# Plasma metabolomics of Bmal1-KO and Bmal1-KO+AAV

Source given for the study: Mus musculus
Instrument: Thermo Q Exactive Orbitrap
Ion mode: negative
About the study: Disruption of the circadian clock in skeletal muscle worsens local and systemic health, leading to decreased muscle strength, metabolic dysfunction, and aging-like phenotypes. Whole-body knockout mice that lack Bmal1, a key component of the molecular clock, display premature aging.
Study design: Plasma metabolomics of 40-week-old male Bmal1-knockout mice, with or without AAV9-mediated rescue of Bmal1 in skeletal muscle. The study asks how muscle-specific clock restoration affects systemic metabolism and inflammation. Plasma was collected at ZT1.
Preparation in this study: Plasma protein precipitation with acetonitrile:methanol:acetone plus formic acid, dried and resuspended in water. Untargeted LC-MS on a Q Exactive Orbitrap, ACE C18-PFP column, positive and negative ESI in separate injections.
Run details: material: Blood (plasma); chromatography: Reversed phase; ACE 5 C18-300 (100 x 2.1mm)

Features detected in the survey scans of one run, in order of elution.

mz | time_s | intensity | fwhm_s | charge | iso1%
194.985 | 51 | 4.0e5 | 3 | - | -
115.003 | 51 | 3.6e5 | 2 | - | -
250.946 | 51 | 1.8e5 | 2 | - | -
307.975 | 51 | 1.7e5 | 3 | - | -
176.093 | 51 | 9.9e4 | 2 | - | -
196.986 | 52 | 7.6e5 | 2 | - | -
198.983 | 52 | 2.6e5 | 2 | - | -
160.061 | 52 | 2.3e5 | 4 | - | -
196.842 | 52 | 1.9e5 | 3 | - | -
201.802 | 52 | 1.4e5 | 5 | - | -
204.905 | 52 | 1.1e5 | 4 | - | -
252.944 | 52 | 1.1e5 | 2 | - | -
335.056 | 52 | 1.0e5 | 1 | - | -
284.846 | 52 | 9.9e4 | 6 | - | -
244.040 | 52 | 9.5e4 | 1 | - | -
189.041 | 52 | 9.1e4 | 2 | - | -
99.008 | 52 | 5.9e5 | 4 | - | -
184.863 | 52 | 3.4e5 | 3 | - | -
306.932 | 52 | 2.4e5 | 2 | - | -
333.059 | 52 | 2.3e5 | 3 | - | -
148.943 | 52 | 2.1e5 | 7 | - | -
308.098 | 52 | 1.7e5 | 2 | - | -
334.791 | 52 | 1.4e5 | 5 | - | -
111.020 | 52 | 1.2e5 | 2 | - | -
572.569 | 52 | 1.1e5 | 1 | - | -
128.892 | 52 | 8.9e4 | 3 | - | -
199.805 | 52 | 6.0e5 | 6 | - | -
140.986 | 52 | 1.6e5 | 3 | - | -
284.948 | 52 | 1.2e5 | 1 | - | -
347.994 | 52 | 9.9e4 | 2 | - | -
140.010 | 52 | 3.8e5 | 3 | - | -
237.014 | 52 | 2.8e5 | 6 | - | -
242.042 | 52 | 1.6e5 | 2 | - | -
178.975 | 52 | 1.3e5 | 2 | - | -
212.022 | 52 | 1.2e5 | 2 | - | -
198.840 | 52 | 1.1e5 | 3 | - | -
252.969 | 52 | 9.1e4 | 2 | - | -
97.004 | 52 | 4.8e5 | 3 | - | -
290.924 | 52 | 3.7e5 | 3 | - | -
164.836 | 52 | 2.9e5 | 3 | - | -
330.912 | 52 | 2.9e5 | 3 | - | -
332.909 | 52 | 2.8e5 | 3 | - | -
503.793 | 52 | 1.6e5 | 3 | - | -
351.056 | 52 | 1.6e5 | 2 | - | -
312.924 | 52 | 1.5e5 | 3 | - | -
286.843 | 52 | 1.2e5 | 5 | - | -
394.746 | 52 | 9.4e4 | 5 | - | -
146.946 | 53 | 6.5e5 | 7 | - | -
308.930 | 53 | 5.1e5 | 3 | - | -
310.927 | 53 | 4.8e5 | 2 | - | -
100.004 | 53 | 1.9e5 | 5 | - | -
292.806 | 53 | 1.7e5 | 6 | - | -
276.947 | 53 | 1.4e5 | 3 | - | -
225.023 | 53 | 1.2e5 | 2 | - | -
326.901 | 53 | 1.2e5 | 1 | - | -
230.969 | 53 | 1.1e5 | 3 | - | -
579.723 | 53 | 9.8e4 | 2 | - | -
138.921 | 53 | 8.8e4 | 2 | - | -
152.048 | 53 | 7.3e5 | 2 | 1 | 5
278.829 | 53 | 6.1e5 | 6 | - | -
288.927 | 53 | 5.2e5 | 3 | - | -
85.029 | 53 | 1.9e5 | 6 | - | -
159.077 | 53 | 1.9e5 | 3 | - | -
346.886 | 53 | 1.7e5 | 2 | - | -
166.029 | 53 | 1.5e5 | 2 | - | -
517.770 | 53 | 1.4e5 | 3 | - | -
269.962 | 53 | 1.4e5 | 3 | - | -
250.972 | 53 | 1.4e5 | 3 | - | -
575.729 | 53 | 1.3e5 | 2 | - | -
324.904 | 53 | 1.2e5 | 2 | - | -
186.860 | 53 | 1.1e5 | 3 | - | -
499.800 | 53 | 9.4e4 | 2 | - | -
501.797 | 53 | 1.9e5 | 3 | - | -
267.965 | 53 | 1.8e5 | 2 | - | -
329.918 | 53 | 1.6e5 | 2 | - | -
519.768 | 53 | 1.5e5 | 3 | - | -
348.882 | 53 | 1.4e5 | 3 | - | -
577.726 | 53 | 1.4e5 | 3 | - | -
443.838 | 53 | 1.4e5 | 3 | - | -
338.784 | 53 | 1.4e5 | 6 | - | -
282.982 | 53 | 1.4e5 | 3 | - | -
561.751 | 53 | 1.3e5 | 3 | - | -
248.978 | 53 | 1.2e5 | 4 | - | -
464.800 | 53 | 1.1e5 | 3 | - | -
505.790 | 53 | 1.1e5 | 3 | - | -
162.077 | 53 | 1.1e5 | 2 | - | -
559.755 | 53 | 1.1e5 | 3 | - | -
635.685 | 53 | 1.1e5 | 2 | - | -
157.240 | 53 | 1.1e5 | 2 | - | -
149.009 | 53 | 1.0e5 | 3 | - | -
459.812 | 53 | 1.0e5 | 3 | - | -
445.835 | 53 | 1.0e5 | 2 | - | -
563.749 | 53 | 9.4e4 | 2 | - | -
343.895 | 53 | 9.0e4 | 1 | - | -
334.907 | 53 | 8.9e4 | 2 | - | -
156.829 | 53 | 8.9e4 | 1 | - | -
390.868 | 53 | 8.6e4 | 2 | - | -
327.920 | 53 | 2.0e5 | 2 | - | -
325.924 | 53 | 1.6e5 | 2 | - | -
521.763 | 53 | 1.1e5 | 2 | - | -
448.827 | 53 | 9.6e4 | 2 | - | -
118.931 | 53 | 1.5e5 | 7 | - | -
171.077 | 53 | 9.6e4 | 2 | - | -
184.061 | 53 | 9.5e4 | 2 | - | -
239.012 | 53 | 9.4e4 | 5 | - | -
153.030 | 54 | 2.7e5 | 3 | - | -
140.913 | 54 | 1.1e5 | 2 | - | -
220.871 | 54 | 4.3e5 | 7 | - | -
336.788 | 54 | 1.9e5 | 5 | - | -
291.960 | 54 | 1.7e5 | 2 | - | -
347.921 | 54 | 1.3e5 | 2 | - | -
178.040 | 54 | 8.8e4 | 2 | - | -
174.045 | 54 | 7.7e5 | 2 | 1 | 8
82.953 | 54 | 6.0e5 | 3 | - | -
218.874 | 54 | 4.6e5 | 6 | - | -
276.832 | 54 | 4.5e5 | 6 | - | -
130.022 | 54 | 1.8e5 | 3 | - | -
351.915 | 54 | 1.4e5 | 2 | - | -
286.861 | 54 | 1.4e5 | 4 | - | -
184.074 | 54 | 1.3e5 | 3 | - | -
257.063 | 54 | 1.1e5 | 1 | - | -
234.848 | 54 | 1.1e5 | 3 | - | -
244.787 | 54 | 1.0e5 | 5 | - | -
293.957 | 54 | 1.0e5 | 2 | - | -
182.834 | 54 | 9.7e4 | 3 | - | -
206.902 | 54 | 8.7e4 | 4 | - | -
280.826 | 54 | 3.0e5 | 6 | - | -
84.951 | 54 | 2.4e5 | 3 | - | -
294.803 | 54 | 2.1e5 | 6 | - | -
300.039 | 54 | 2.1e5 | 4 | - | -
220.936 | 54 | 2.1e5 | 2 | - | -
286.955 | 54 | 2.0e5 | 4 | - | -
349.918 | 54 | 1.8e5 | 2 | - | -
189.088 | 54 | 1.8e5 | 3 | - | -
222.867 | 54 | 1.6e5 | 6 | - | -
285.082 | 54 | 3.9e5 | 3 | - | -
114.019 | 54 | 1.5e5 | 3 | - | -
289.963 | 54 | 1.5e5 | 2 | - | -
228.902 | 54 | 1.4e5 | 5 | - | -
236.845 | 54 | 1.2e5 | 5 | - | -
173.008 | 54 | 9.1e4 | 4 | - | -
164.975 | 55 | 4.4e5 | 2 | - | -
180.034 | 55 | 2.0e5 | 2 | - | -
296.800 | 55 | 1.3e5 | 5 | - | -
170.944 | 55 | 1.3e5 | 6 | - | -
189.988 | 55 | 1.1e5 | 3 | - | -
222.933 | 55 | 1.1e5 | 3 | - | -
110.975 | 55 | 7.6e5 | 3 | - | -
288.858 | 55 | 1.3e5 | 5 | - | -
254.981 | 55 | 1.1e5 | 4 | - | -
344.913 | 55 | 9.4e4 | 3 | - | -
200.965 | 55 | 7.2e5 | 6 | - | -
228.996 | 55 | 4.1e5 | 4 | - | -
110.970 | 55 | 3.2e5 | 6 | - | -
181.060 | 55 | 1.9e5 | 6 | - | -
319.079 | 55 | 1.1e5 | 3 | - | -
278.895 | 55 | 9.2e4 | 2 | - | -
132.030 | 55 | 6.0e5 | 5 | - | -
157.012 | 55 | 2.6e5 | 2 | - | -
183.006 | 55 | 2.2e5 | 3 | - | -
255.072 | 55 | 3.3e5 | 2 | - | -
207.004 | 55 | 2.6e5 | 3 | - | -
171.043 | 55 | 2.2e5 | 3 | - | -
152.986 | 55 | 1.9e5 | 5 | - | -
312.942 | 56 | 1.1e5 | 5 | - | -
132.967 | 56 | 5.5e5 | 2 | - | -
134.964 | 56 | 1.9e5 | 2 | - | -
154.919 | 56 | 1.8e5 | 4 | - | -
588.862 | 56 | 1.4e5 | 2 | - | -
166.975 | 56 | 9.9e4 | 2 | - | -
184.986 | 56 | 4.4e5 | 2 | - | -
530.903 | 56 | 2.3e5 | 2 | - | -
590.860 | 56 | 1.9e5 | 2 | - | -
548.875 | 56 | 1.7e5 | 2 | - | -
606.833 | 56 | 1.6e5 | 2 | - | -
275.054 | 56 | 1.4e5 | 3 | - | -
608.832 | 56 | 1.1e5 | 1 | - | -
604.838 | 56 | 1.1e5 | 2 | - | -
664.793 | 56 | 8.9e4 | 1 | - | -
532.901 | 56 | 2.3e5 | 2 | - | -
490.916 | 56 | 1.9e5 | 2 | - | -
510.920 | 56 | 1.5e5 | 2 | - | -
526.893 | 56 | 1.3e5 | 2 | - | -
508.922 | 56 | 1.3e5 | 2 | - | -
424.952 | 56 | 1.1e5 | 2 | - | -
450.964 | 57 | 6.7e5 | 2 | 1 | 12
472.946 | 57 | 4.3e5 | 2 | 1 | 14
466.938 | 57 | 4.0e5 | 2 | 1 | 16
430.960 | 57 | 3.3e5 | 2 | - | -
223.024 | 57 | 2.8e5 | 2 | - | -
715.063 | 57 | 2.5e5 | 2 | 1 | 30
488.919 | 57 | 2.3e5 | 2 | - | -
425.043 | 57 | 2.3e5 | 3 | - | -
298.093 | 57 | 2.0e5 | 2 | - | -
259.022 | 57 | 1.9e5 | 6 | - | -
546.878 | 57 | 1.5e5 | 2 | - | -
524.895 | 57 | 1.4e5 | 2 | - | -
320.076 | 57 | 1.1e5 | 3 | - | -
347.075 | 57 | 1.0e5 | 4 | - | -
482.911 | 57 | 9.0e4 | 2 | - | -
693.083 | 57 | 5.8e5 | 2 | 1 | 30
386.998 | 57 | 4.2e5 | 3 | - | -
737.046 | 57 | 2.0e5 | 2 | - | -
731.037 | 57 | 1.9e5 | 2 | - | -
753.022 | 57 | 1.8e5 | 1 | - | -
143.046 | 57 | 1.6e5 | 2 | - | -
460.060 | 57 | 1.0e5 | 2 | - | -
725.029 | 57 | 9.3e4 | 1 | - | -
665.093 | 57 | 6.1e5 | 2 | 1 | 30
687.074 | 57 | 4.3e5 | 2 | 1 | 26
373.001 | 57 | 4.0e5 | 3 | - | -
709.056 | 57 | 3.4e5 | 2 | 1 | 23
985.173 | 57 | 2.1e5 | 1 | - | -
388.997 | 57 | 1.5e5 | 2 | - | -
432.957 | 57 | 1.3e5 | 2 | - | -
226.996 | 57 | 1.3e5 | 3 | - | -
433.015 | 57 | 1.2e5 | 2 | - | -
401.952 | 57 | 1.1e5 | 1 | - | -
290.564 | 57 | 1.0e5 | 1 | - | -
377.084 | 57 | 6.9e5 | 2 | 1 | 15
315.069 | 57 | 5.3e5 | 13 | - | -
367.104 | 57 | 5.1e5 | 2 | - | -
159.011 | 57 | 2.0e5 | 2 | - | -
349.040 | 57 | 1.8e5 | 3 | - | -
629.145 | 57 | 1.7e5 | 1 | - | -
366.107 | 57 | 1.5e5 | 1 | - | -
238.039 | 57 | 1.1e5 | 1 | - | -
258.074 | 57 | 4.4e5 | 2 | - | -
263.058 | 57 | 2.9e5 | 2 | - | -
258.982 | 57 | 1.8e5 | 4 | - | -
260.072 | 57 | 1.4e5 | 1 | - | -
979.163 | 57 | 1.2e5 | 2 | - | -
964.193 | 57 | 1.0e5 | 1 | - | -
241.012 | 57 | 8.6e4 | 2 | - | -
403.061 | 58 | 4.8e5 | 12 | 1 | 18
189.051 | 58 | 1.6e5 | 2 | - | -
295.006 | 58 | 1.5e5 | 1 | - | -
302.056 | 58 | 1.5e5 | 1 | - | -
573.103 | 58 | 1.3e5 | 1 | - | -
659.080 | 58 | 1.1e5 | 1 | - | -
247.976 | 58 | 1.1e5 | 2 | - | -
546.056 | 58 | 1.0e5 | 1 | - | -
207.014 | 58 | 7.3e5 | 6 | - | -
229.083 | 58 | 4.6e5 | 2 | - | -
551.120 | 58 | 2.1e5 | 3 | - | -
111.020 | 58 | 1.9e5 | 2 | - | -
802.168 | 58 | 1.6e5 | 2 | - | -
540.047 | 58 | 1.2e5 | 1 | - | -
521.086 | 58 | 1.0e5 | 2 | - | -
774.179 | 58 | 1.0e5 | 1 | - | -
337.095 | 58 | 1.0e5 | 2 | - | -
460.109 | 58 | 9.4e4 | 2 | - | -
287.053 | 58 | 5.0e5 | 3 | - | -
780.189 | 58 | 3.5e5 | 2 | 1 | 37
529.139 | 58 | 2.5e5 | 2 | - | -
277.038 | 58 | 2.0e5 | 2 | - | -
245.979 | 58 | 1.8e5 | 2 | - | -
796.161 | 58 | 1.1e5 | 2 | - | -
160.061 | 58 | 6.3e5 | 2 | - | -
237.048 | 58 | 5.7e5 | 3 | - | -
466.117 | 58 | 3.9e5 | 2 | - | -
229.011 | 58 | 2.8e5 | 4 | - | -
524.074 | 58 | 2.7e5 | 2 | - | -
347.005 | 58 | 1.3e5 | 2 | - | -
103.040 | 58 | 1.2e5 | 4 | - | -
87.030 | 58 | 9.8e4 | 3 | - | -
188.020 | 58 | 6.1e5 | 2 | - | -
331.037 | 58 | 2.2e5 | 13 | - | -
190.036 | 58 | 1.6e5 | 3 | - | -
177.003 | 58 | 1.3e5 | 2 | - | -
110.958 | 58 | 1.2e5 | 3 | - | -
199.020 | 58 | 1.1e5 | 3 | - | -
758.205 | 58 | 5.8e5 | 3 | 1 | 31
168.035 | 58 | 4.0e5 | 2 | - | -
133.081 | 58 | 1.8e5 | 2 | - | -
174.040 | 58 | 1.2e5 | 2 | - | -
198.049 | 58 | 1.1e5 | 2 | - | -
161.009 | 59 | 4.8e5 | 4 | - | -
200.953 | 59 | 4.6e5 | 4 | - | -
203.103 | 59 | 2.4e5 | 3 | - | -
86.024 | 59 | 2.0e5 | 2 | - | -
445.136 | 59 | 1.6e5 | 2 | - | -
262.076 | 59 | 1.3e5 | 2 | - | -
680.050 | 59 | 1.2e5 | 1 | - | -
341.998 | 59 | 6.5e5 | 4 | - | -
416.098 | 59 | 2.2e5 | 4 | - | -
651.096 | 59 | 1.9e5 | 2 | - | -
607.128 | 59 | 7.4e5 | 3 | - | -
629.108 | 59 | 6.5e5 | 3 | - | -
714.241 | 59 | 3.3e5 | 2 | - | -
159.114 | 59 | 1.7e5 | 1 | - | -
426.081 | 59 | 1.6e5 | 2 | - | -
158.046 | 59 | 1.5e5 | 3 | - | -
261.073 | 59 | 7.0e5 | 8 | - | -
197.022 | 59 | 4.3e5 | 3 | - | -
636.084 | 59 | 4.2e5 | 3 | 1 | 63
291.506 | 59 | 2.4e5 | 2 | - | -
274.105 | 59 | 1.6e5 | 3 | - | -
190.017 | 59 | 3.2e5 | 4 | - | -
187.071 | 59 | 1.8e5 | 4 | - | -
72.897 | 59 | 1.6e5 | 3 | - | -
658.064 | 60 | 4.4e5 | 4 | 1 | 33
346.000 | 60 | 2.9e5 | 3 | - | -
942.214 | 60 | 2.5e5 | 10 | - | -
295.090 | 60 | 1.5e5 | 3 | - | -
87.031 | 60 | 1.4e5 | 3 | - | -
246.061 | 60 | 1.3e5 | 3 | - | -
630.116 | 60 | 8.8e4 | 4 | - | -
289.068 | 60 | 4.8e5 | 8 | - | -
290.098 | 60 | 3.3e5 | 4 | - | -
114.055 | 60 | 2.6e5 | 10 | - | -
438.078 | 60 | 1.7e5 | 4 | - | -
86.024 | 60 | 2.3e5 | 4 | - | -
608.132 | 60 | 2.1e5 | 3 | - | -
112.040 | 60 | 2.8e5 | 3 | - | -
103.003 | 60 | 2.3e5 | 3 | - | -
941.209 | 61 | 7.1e5 | 10 | - | -
157.098 | 61 | 2.9e5 | 7 | - | -
957.181 | 61 | 2.7e5 | 8 | - | -
921.225 | 61 | 2.2e5 | 5 | - | -
245.077 | 61 | 2.2e5 | 4 | - | -
243.018 | 61 | 1.5e5 | 2 | - | -
274.078 | 61 | 1.4e5 | 2 | - | -
899.251 | 61 | 1.3e5 | 2 | - | -
390.052 | 61 | 2.7e5 | 8 | - | -
408.979 | 61 | 1.7e5 | 1 | - | -
207.051 | 61 | 5.5e5 | 4 | - | -
913.219 | 61 | 1.5e5 | 1 | - | -
88.036 | 61 | 1.5e5 | 2 | - | -
307.082 | 61 | 6.7e5 | 3 | - | -
963.192 | 61 | 2.7e5 | 8 | - | -
979.161 | 61 | 1.5e5 | 2 | - | -
291.596 | 62 | 5.5e5 | 1 | - | -
254.980 | 62 | 4.1e5 | 4 | - | -
720.222 | 62 | 1.4e5 | 3 | - | -
788.243 | 62 | 2.2e5 | 3 | - | -
98.955 | 62 | 1.7e5 | 1 | - | -
142.998 | 62 | 1.5e5 | 3 | - | -
667.068 | 62 | 1.3e5 | 3 | - | -
187.022 | 62 | 1.3e5 | 1 | - | -
176.993 | 62 | 6.3e5 | 4 | - | -
356.991 | 62 | 4.2e5 | 4 | - | -
453.189 | 62 | 3.1e5 | 3 | - | -
299.098 | 62 | 2.2e5 | 3 | - | -
742.203 | 62 | 1.3e5 | 2 | - | -
474.169 | 62 | 6.0e5 | 3 | 1 | 11
146.082 | 62 | 5.9e5 | 3 | - | -
178.990 | 62 | 2.3e5 | 2 | - | -
766.260 | 62 | 7.4e5 | 2 | 1 | 37
233.047 | 62 | 3.6e5 | 3 | - | -
645.086 | 62 | 2.7e5 | 3 | - | -
206.103 | 62 | 2.5e5 | 3 | - | -
290.660 | 62 | 1.8e5 | 1 | - | -
355.994 | 62 | 1.7e5 | 4 | - | -
306.089 | 62 | 1.7e5 | 3 | - | -
111.008 | 62 | 1.5e5 | 2 | - | -
915.801 | 62 | 1.2e5 | 2 | - | -
246.067 | 62 | 6.8e5 | 2 | - | -
173.009 | 62 | 3.6e5 | 3 | - | -
208.986 | 62 | 1.2e5 | 2 | - | -
311.060 | 63 | 1.4e5 | 2 | - | -
262.076 | 63 | 1.1e5 | 1 | - | -
99.008 | 63 | 4.1e5 | 4 | - | -
335.071 | 63 | 3.3e5 | 4 | - | -
281.034 | 63 | 1.5e5 | 2 | - | -
391.046 | 63 | 1.3e5 | 3 | - | -
607.163 | 63 | 7.2e5 | 8 | - | -
647.085 | 63 | 1.6e5 | 4 | - | -
171.077 | 63 | 1.4e5 | 2 | - | -
88.036 | 63 | 1.2e5 | 4 | - | -
292.605 | 63 | 9.8e4 | 1 | - | -
290.561 | 63 | 7.2e5 | 2 | - | -
295.091 | 63 | 1.3e5 | 1 | - | -
943.202 | 63 | 1.2e5 | 3 | - | -
155.046 | 64 | 3.9e5 | 3 | - | -
79.956 | 64 | 1.2e5 | 2 | - | -
129.055 | 64 | 1.1e5 | 1 | - | -
935.198 | 64 | 3.6e5 | 8 | 1 | 49
480.091 | 64 | 2.2e5 | 3 | - | -
194.049 | 64 | 1.5e5 | 2 | - | -
75.008 | 64 | 4.7e5 | 6 | - | -
629.144 | 64 | 2.2e5 | 6 | - | -
98.949 | 64 | 2.0e5 | 2 | - | -
173.093 | 64 | 6.3e5 | 3 | - | -
88.011 | 64 | 4.2e5 | 6 | - | -
438.077 | 64 | 1.2e5 | 6 | - | -
112.040 | 65 | 3.3e5 | 2 | - | -
352.024 | 65 | 1.1e5 | 8 | - | -
964.193 | 65 | 1.1e5 | 1 | - | -
958.179 | 65 | 9.1e4 | 5 | 1 | 56
102.019 | 65 | 4.4e5 | 3 | - | -
140.996 | 65 | 2.2e5 | 5 | - | -
608.162 | 65 | 1.0e5 | 3 | - | -
488.119 | 65 | 3.6e5 | 2 | - | -
411.030 | 65 | 4.3e5 | 14 | 1 | 18
86.024 | 65 | 1.2e5 | 2 | - | -
348.001 | 66 | 3.1e5 | 8 | - | -
146.964 | 66 | 2.4e5 | 5 | - | -
105.960 | 66 | 2.4e5 | 4 | - | -
190.017 | 66 | 2.2e5 | 4 | - | -
